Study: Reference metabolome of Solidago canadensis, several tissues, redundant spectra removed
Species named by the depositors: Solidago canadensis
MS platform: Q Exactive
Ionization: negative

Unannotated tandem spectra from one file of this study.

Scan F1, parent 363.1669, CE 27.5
<mzs>59.0126 233.0950 78.9579 96.9686</mzs>
<intensities>1000 85 72 53</intensities>

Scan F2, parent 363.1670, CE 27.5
<mzs>59.0127 345.0622 233.0950 78.9579 96.9687 285.0414 299.0204 313.0353 271.0248 151.0036 314.0443 242.0221 346.0664</mzs>
<intensities>1000 164 135 124 100 52 51 36 35 30 30 24 24</intensities>

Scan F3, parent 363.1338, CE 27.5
<mzs>233.0949 78.9579 96.9686 59.0126 345.1711 234.0980 301.1819 319.1918 121.0651 123.0805 71.0126 259.1341 249.0898 71.0490 97.0285 109.0649 257.1912 85.0284 327.1589</mzs>
<intensities>1000 731 592 310 107 71 49 49 36 36 34 31 29 28 27 27 25 23 21</intensities>

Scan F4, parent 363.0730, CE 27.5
<mzs>119.0494 163.0395 145.0289 95.0128 59.0126 113.0235 117.0336 71.0127 189.0554 173.0450 319.0829 217.0348 85.0284 247.0611 69.0334 89.0233 161.0600 203.0712 229.0504 83.0127 93.0334 120.0526</mzs>
<intensities>1000 880 339 275 156 130 128 116 107 106 101 100 96 94 86 83 82 72 65 62 50 50</intensities>

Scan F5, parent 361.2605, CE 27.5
<mzs>59.0127</mzs>
<intensities>1000</intensities>

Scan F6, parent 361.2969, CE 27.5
<mzs>59.0126</mzs>
<intensities>1000</intensities>

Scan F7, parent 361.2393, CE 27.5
<mzs>59.0127 361.2393 301.2180 302.2213</mzs>
<intensities>1000 760 436 56</intensities>

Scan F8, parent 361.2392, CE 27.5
<mzs>59.0126 301.2179 361.2390 302.2214 275.2376 111.0441 319.2292 69.0333</mzs>
<intensities>1000 776 397 88 37 30 27 26</intensities>

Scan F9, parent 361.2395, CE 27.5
<mzs>361.2393 59.0127 301.2182 319.2280 302.2213</mzs>
<intensities>1000 739 336 44 42</intensities>

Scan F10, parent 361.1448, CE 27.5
<mzs>227.0674 191.0559 183.0773 155.0820 165.0666 361.1455 148.0399 255.1143 74.0237 140.0711 99.0554 127.0506 343.0942 59.0126 133.0686 112.0397 93.0336 192.0300 112.0759 124.0397 212.1080 96.0445</mzs>
<intensities>1000 625 506 312 256 233 226 218 210 196 170 165 153 150 147 138 128 124 112 111 111 104</intensities>

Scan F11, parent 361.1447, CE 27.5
<mzs>227.0675 78.9579 233.0950 96.9687 183.0773 155.0821 361.1468 165.0666 74.0236 133.0685 140.0711 99.0554 112.0396 127.0507 112.0760 97.0399 96.0445 124.0396 108.0447 113.0354 58.0286 228.0705</mzs>
<intensities>1000 619 609 525 515 269 250 209 188 159 158 146 135 133 111 108 105 99 91 75 69 59</intensities>

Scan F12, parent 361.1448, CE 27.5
<mzs>227.0674 183.0773 155.0821 165.0665 74.0236 233.0950 361.1449 78.9579 99.0554 140.0711 96.9687 127.0505 133.0685 112.0396 112.0760 124.0397 97.0398 58.0287 96.0446 108.0446 113.0348 98.0237</mzs>
<intensities>1000 502 292 238 216 197 192 182 178 169 161 138 130 118 118 107 100 98 95 88 70 64</intensities>

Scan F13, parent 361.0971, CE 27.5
<mzs>361.0971 96.9591 281.1400 191.0560 237.1500 171.1174 123.0809 59.0126 93.0334 189.1280 87.0078 201.1287 83.0491 111.0449 57.0333 207.1386 173.0452 85.0286 121.0654 139.0754 214.9692 71.0126</mzs>
<intensities>1000 504 151 110 104 96 81 49 47 46 45 32 28 23 22 17 16 15 15 15 15 14</intensities>

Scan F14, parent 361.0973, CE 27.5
<mzs>361.0971 96.9592 281.1401 237.1497 171.1176 123.0808 87.0077 201.1289 83.0491 57.0334 189.1283 207.1392 59.0125 79.9562 137.0965 219.1387 282.1438 153.0916 111.0441 111.0807 169.1018 121.0650</mzs>
<intensities>1000 712 265 199 194 175 89 76 69 60 55 46 41 39 33 32 30 24 23 23 23 22</intensities>

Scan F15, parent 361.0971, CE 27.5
<mzs>361.0970 96.9591 281.1401 171.1176 123.0808 237.1498 87.0078 83.0491 57.0334 201.1285 189.1282 121.0652 59.0127 139.0758 191.0559 111.0443 111.0807 145.1016 207.1391 137.0966 79.9563 151.0762</mzs>
<intensities>1000 662 166 163 149 108 75 63 56 51 50 36 35 33 27 26 26 25 25 24 23 21</intensities>

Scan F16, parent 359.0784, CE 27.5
<mzs>237.0924 162.0318 134.0367 359.0770 191.0559 137.0238 121.0288 93.0337 271.0984 145.0653 163.0396 238.0974 117.0338 253.0878 326.0805 119.0495 173.0455 242.0590 147.0446 353.0679 123.0445 108.0208</mzs>
<intensities>1000 680 462 333 331 294 278 213 201 191 188 138 125 125 122 102 92 92 87 78 77 76</intensities>

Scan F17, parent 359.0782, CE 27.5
<mzs>237.0922 162.0318 134.0367 137.0238 121.0287 145.0654 359.0773 238.0984 191.0558 271.0980 117.0338 163.0397 119.0494 93.0337 242.0588 253.0878 147.0448 326.0800 243.0664 109.0289 108.0207 132.0450</mzs>
<intensities>1000 489 316 278 260 257 228 193 176 170 167 156 136 135 109 104 79 76 73 71 67 64</intensities>

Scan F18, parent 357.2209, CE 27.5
<mzs>121.0285 59.0126 195.0661 297.1200 199.9419 248.1602 352.3358</mzs>
<intensities>1000 973 919 674 345 339 329</intensities>

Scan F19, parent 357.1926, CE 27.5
<mzs>59.0127 71.0127 85.0285 101.0236 161.0452</mzs>
<intensities>1000 52 27 24 20</intensities>

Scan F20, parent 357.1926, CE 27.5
<mzs>59.0127 315.1821 71.0127 101.0235 161.0451 85.0285 113.0237</mzs>
<intensities>1000 96 50 46 30 23 20</intensities>

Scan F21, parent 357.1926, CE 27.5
<mzs>59.0126 71.0128 85.0284 101.0236 161.0453 113.0239 73.0284</mzs>
<intensities>1000 61 36 33 27 22 20</intensities>

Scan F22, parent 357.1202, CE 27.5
<mzs>153.0552 123.0444 135.0446 195.0662 154.0584 124.0480 59.0126 179.0346 191.0556 195.0507</mzs>
<intensities>1000 699 76 46 41 31 28 25 22 22</intensities>

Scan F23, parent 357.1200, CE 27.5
<mzs>195.0661 151.0759 219.0663 237.0770 196.0694 125.0236 81.0335 111.0444 109.0652 209.0817 249.0769</mzs>
<intensities>1000 382 189 70 61 60 44 43 30 21 21</intensities>

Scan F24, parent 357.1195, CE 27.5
<mzs>195.0661 151.0759 125.0238 196.0694 81.0335 111.0443 109.0651 59.0127</mzs>
<intensities>1000 258 62 59 45 34 25 21</intensities>

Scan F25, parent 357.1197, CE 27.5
<mzs>195.0660 151.0759 219.0662 251.0716 237.0768 280.0746 134.0367 295.0983 143.0496 123.0443 119.0494 196.0692 125.0237 159.0445 81.0335 93.0336 163.0398 252.0782 111.0441 279.0669 253.0875 59.0126</mzs>
<intensities>1000 332 176 103 73 72 68 64 62 61 59 59 56 46 41 36 35 33 32 32 31 27</intensities>

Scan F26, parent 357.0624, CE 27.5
<mzs>121.0287 357.0624 313.0723 181.0657 195.0661 225.0558 122.0321 59.0127 151.0757</mzs>
<intensities>1000 394 82 67 66 56 45 33 24</intensities>

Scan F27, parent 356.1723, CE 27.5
<mzs>61.9872 59.0127</mzs>
<intensities>1000 24</intensities>

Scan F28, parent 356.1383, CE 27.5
<mzs>78.9580 96.9687 233.0950 95.0241 122.0352 234.0985 356.1397 207.0426 59.0126 122.0242 249.0900</mzs>
<intensities>1000 932 768 171 147 62 54 30 24 20 20</intensities>

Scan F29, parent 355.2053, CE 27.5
<mzs>59.0126 319.2273 161.0448 71.0129 199.0063 89.0235 133.0651 267.1789 101.0236 57.0333 273.2224 61.9870 229.1642 248.7316 85.0285</mzs>
<intensities>1000 211 141 131 125 110 109 107 96 81 81 80 79 69 58</intensities>

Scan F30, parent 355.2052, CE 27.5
<mzs>59.0127 159.1021 199.0065 339.3177</mzs>
<intensities>1000 359 233 228</intensities>

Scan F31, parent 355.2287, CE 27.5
<mzs>355.2287 340.2049 179.1074 177.0917 163.1123 337.2178 298.1581 135.0443 178.0992 164.0838 59.0126 191.1071 341.2082 122.0367 161.0966 338.2210 149.0967 165.0912 193.0870 180.1107 71.0127 154.0268</mzs>
<intensities>1000 811 611 590 504 464 451 236 167 147 119 118 105 80 76 74 73 72 64 59 37 35</intensities>

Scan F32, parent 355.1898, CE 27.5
<mzs>355.1900 337.1793 287.2020 269.1922 93.0335 59.0127 329.2106 338.1833 111.0442 219.1391 183.0119 253.1600 271.1718 273.1876 311.2000 255.1768 267.1799 315.1963 101.0233 270.1934 288.2060 330.2136</mzs>
<intensities>1000 179 48 42 35 32 20 18 12 11 8 8 8 7 7 6 6 6 5 5 5 5</intensities>

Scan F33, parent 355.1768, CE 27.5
<mzs>59.0126 71.0127 313.1665 101.0235 85.0284 161.0450</mzs>
<intensities>1000 48 38 31 30 28</intensities>

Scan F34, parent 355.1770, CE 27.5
<mzs>59.0126 71.0127 101.0235 313.1665 161.0243 85.0285 161.0448 193.0610 113.0236 73.0286 191.0556 135.0443 192.0597</mzs>
<intensities>1000 55 44 43 38 37 31 30 27 26 26 25 24</intensities>

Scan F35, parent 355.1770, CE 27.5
<mzs>59.0126 71.0127 101.0232 313.1658 113.0237</mzs>
<intensities>1000 38 30 28 20</intensities>

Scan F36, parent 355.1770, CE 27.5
<mzs>59.0126 71.0127 101.0235 313.1665 161.0243 85.0285 161.0448 193.0610 113.0236 73.0286 191.0556 135.0443 192.0597</mzs>
<intensities>1000 55 44 43 38 37 31 30 27 26 26 25 24</intensities>

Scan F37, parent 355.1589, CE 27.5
<mzs>116.9278 355.1594 99.9248 115.9199 292.0024</mzs>
<intensities>1000 844 550 323 73</intensities>

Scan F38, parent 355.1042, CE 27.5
<mzs>121.0287 181.0503 191.0558 173.0451 355.1039 93.0336 59.0127 111.0442 119.0494 85.0285 87.0078 337.0944 67.0178 71.0128 233.0675 155.0343 182.0543 192.0596 122.0324 163.0395 174.0491</mzs>
<intensities>1000 736 724 539 467 335 116 83 70 66 64 41 40 39 39 38 38 38 33 28 22</intensities>

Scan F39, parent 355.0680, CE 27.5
<mzs>85.0284 209.0302 191.0561 191.0196 121.0288 59.0127 173.0451 181.0508 147.0294 93.0335 57.0334 71.0127 129.0188 119.0496 84.0208 186.9501 67.0177 111.0074 101.0227 234.0856 72.9918 103.0022</mzs>
<intensities>1000 425 270 263 257 216 207 169 159 146 144 109 62 53 41 36 35 34 32 30 29 28</intensities>

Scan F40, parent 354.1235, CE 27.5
<mzs>59.0127 68.0242</mzs>
<intensities>1000 21</intensities>

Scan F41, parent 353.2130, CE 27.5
<mzs>353.2128 163.1123 177.0917 164.1157 178.0952</mzs>
<intensities>1000 887 713 57 44</intensities>

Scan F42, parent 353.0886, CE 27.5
<mzs>191.0558 85.0284 192.0592 93.0336</mzs>
<intensities>1000 86 49 33</intensities>

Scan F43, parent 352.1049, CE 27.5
<mzs>191.0558 59.0127 352.1053 146.0242 160.0398 147.0320 85.0285 73.0284 71.0127 339.0518 93.0337 101.0235 173.0448 87.0077 135.0444 132.0445 144.0445 202.0511 148.0404 172.0403 214.0507 111.0442</mzs>
<intensities>1000 194 191 175 167 159 115 94 88 82 79 65 53 49 48 42 39 34 32 32 32 28</intensities>

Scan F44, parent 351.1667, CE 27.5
<mzs>59.0126 191.0557 71.0127 161.0450 291.1458 133.0288 101.0235 85.0284 113.0235 135.0444 201.1132 73.0283 87.0078 93.0335 265.0545 177.0188 173.0450 179.0347 89.0234 159.0300 351.1676 99.0080</mzs>
<intensities>1000 169 145 143 130 121 114 91 69 59 59 54 43 41 40 39 33 33 29 23 23 20</intensities>

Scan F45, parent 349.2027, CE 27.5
<mzs>97.0649 349.2029 331.1921 59.0127 187.1335 127.0756 141.1280 71.0128 332.1955 85.0283 89.0234 97.0285 101.0235 233.1165 107.0493 261.2233 191.0716 109.0651 71.0490 113.0236 98.0683 87.0076</mzs>
<intensities>1000 983 459 197 94 60 57 55 54 49 47 45 43 36 34 34 32 29 28 28 27 26</intensities>

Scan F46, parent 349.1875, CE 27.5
<mzs>59.0126 89.0234 71.0127 169.1230 101.0234 119.0342 331.1916 113.0235 85.0284 179.0557 127.0757 305.2129 191.0711 205.0876 143.0346 313.1822 87.0077 58.0047 161.0448 57.0333 72.9921 97.0285</mzs>
<intensities>1000 636 589 482 312 278 234 204 111 91 90 60 50 44 39 38 37 35 35 33 32 31</intensities>

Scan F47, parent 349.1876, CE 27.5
<mzs>59.0127 349.1875 89.0234 71.0127 101.0235 119.0343 113.0237 85.0284 187.1342 72.9920 169.1230 95.0130 179.0560 58.0047 83.0127 143.0342 87.0074 131.0340</mzs>
<intensities>1000 626 526 516 333 303 212 99 53 40 40 34 34 33 29 28 25 25</intensities>

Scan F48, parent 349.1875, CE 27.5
<mzs>349.1870 59.0126 71.0127 89.0234 101.0235 119.0341 113.0235 169.1229 85.0284 331.1930 187.1336 95.0130 72.9920 127.0760 121.0645 87.0077 58.0047 57.0332 161.0448 73.0282 83.0127 191.0701</mzs>
<intensities>1000 869 498 394 292 200 176 153 87 78 71 50 49 45 39 35 30 29 27 25 22 20</intensities>

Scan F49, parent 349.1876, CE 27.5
<mzs>349.1873 187.1336 59.0126 141.1279 71.0127 89.0234 101.0235 113.0235 119.0342 85.0285 169.1228 188.1370 87.0077 163.0397 119.0492 145.0290 183.1389 95.0128 83.0128 72.9920 73.0284 331.1910</mzs>
<intensities>1000 506 306 250 179 129 112 63 56 49 44 31 27 24 21 20 20 19 16 15 15 15</intensities>

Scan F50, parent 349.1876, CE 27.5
<mzs>59.0127 71.0127 101.0235 89.0234 349.1872 113.0236 85.0285 161.0451 119.0342 73.0283 187.1336 83.0128 179.0558 95.0128 99.0078 143.0344 87.0077 72.9920 55.0177 159.0290 58.0048 271.0255</mzs>
<intensities>1000 814 566 506 361 308 270 236 217 153 96 87 77 71 58 53 46 43 40 40 37 35</intensities>

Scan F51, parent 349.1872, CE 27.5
<mzs>59.0126 71.0127 101.0235 89.0234 113.0236 161.0451 85.0284 119.0342 349.1874 73.0284 78.9579 187.1336 96.9686 179.0556 87.0077 143.0344 83.0128 99.0077 331.0460 95.0129 233.0947 201.0403</mzs>
<intensities>1000 928 722 688 409 329 290 281 211 171 145 138 121 117 111 85 83 70 68 58 53 50</intensities>

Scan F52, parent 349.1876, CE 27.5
<mzs>71.0127 59.0127 101.0235 89.0234 113.0236 85.0285 161.0451 119.0342 349.1873 73.0284 96.9687 78.9580 187.1337 87.0078 179.0558 83.0128 72.9920 143.0345 99.0078 95.0129 233.0951 331.0469</mzs>
<intensities>1000 919 711 636 396 304 269 265 181 179 140 137 128 125 102 94 71 69 68 62 59 57</intensities>

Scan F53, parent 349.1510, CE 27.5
<mzs>59.0126 71.0127 89.0234 101.0235 113.0235 119.0341 161.0450 85.0284 187.1335 179.0558 73.0283 143.0345 72.9920 57.0334 58.0048 83.0128 95.0129</mzs>
<intensities>1000 334 307 228 140 121 88 80 54 50 41 31 24 21 21 21 20</intensities>

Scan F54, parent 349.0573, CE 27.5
<mzs>69.0334 59.0126 185.0089 219.1061 99.0078 97.0285 71.0127 89.0234 101.0235 87.0077 113.0235 99.0264 119.0342 119.0491 85.0283 163.0395 141.0188 55.0177 349.0583 307.1224 95.0129 161.0450</mzs>
<intensities>1000 580 450 272 231 221 197 154 126 92 82 70 67 64 58 58 56 54 53 44 40 40</intensities>

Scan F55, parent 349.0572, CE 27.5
<mzs>59.0126 69.0334 219.1060 71.0127 89.0234 185.0088 101.0235 203.0196 119.0341 113.0236 99.0078 97.0285 87.0077 85.0284 161.0450 307.1229 179.0558 187.1336 201.0951 95.0128 143.0345 289.1121</mzs>
<intensities>1000 575 548 474 416 331 298 261 180 176 174 167 133 128 100 100 66 66 48 45 45 44</intensities>

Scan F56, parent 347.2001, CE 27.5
<mzs>293.2125 211.1345 59.0126 311.2242 69.8889 294.2166 71.0491 101.0235 303.1953 329.1741 145.0288 185.1173 124.0159 71.0127 113.0234 301.1805 85.0282 216.0094 127.0757 81.8849 141.8944</mzs>
<intensities>1000 455 405 270 259 137 97 91 83 83 73 65 62 56 53 53 52 51 47 41 40</intensities>

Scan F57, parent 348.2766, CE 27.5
<mzs>59.0127</mzs>
<intensities>1000</intensities>

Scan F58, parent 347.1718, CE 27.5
<mzs>71.0127 101.0235 59.0126 347.1716 161.0450 113.0236 85.0284 89.0234 73.0283 119.0342 185.1181 99.0078 83.0127 87.0077 159.0293 95.0129 57.0334 55.0177 143.0343 135.0444 179.0556 58.0048</mzs>
<intensities>1000 747 659 577 443 402 399 381 265 145 143 124 116 103 102 70 67 51 51 48 47 41</intensities>

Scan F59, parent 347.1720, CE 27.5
<mzs>115.0757 71.0127 101.0235 161.0451 85.0284 185.1181 113.0236 97.0649 59.0127 73.0284 89.0234 99.0078 347.1719 85.0648 71.0491 159.0295 83.0128 167.1073 95.0128 57.0334 116.0791 72.9919</mzs>
<intensities>1000 660 345 310 284 276 258 221 187 172 94 80 79 78 67 66 64 63 52 40 38 34</intensities>

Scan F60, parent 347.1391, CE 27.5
<mzs>78.9579 233.0950 96.9686 347.1378 59.0126 234.0984 207.0427 71.0128 262.0855 101.0235 113.0235</mzs>
<intensities>1000 954 870 207 81 63 50 46 32 30 22</intensities>
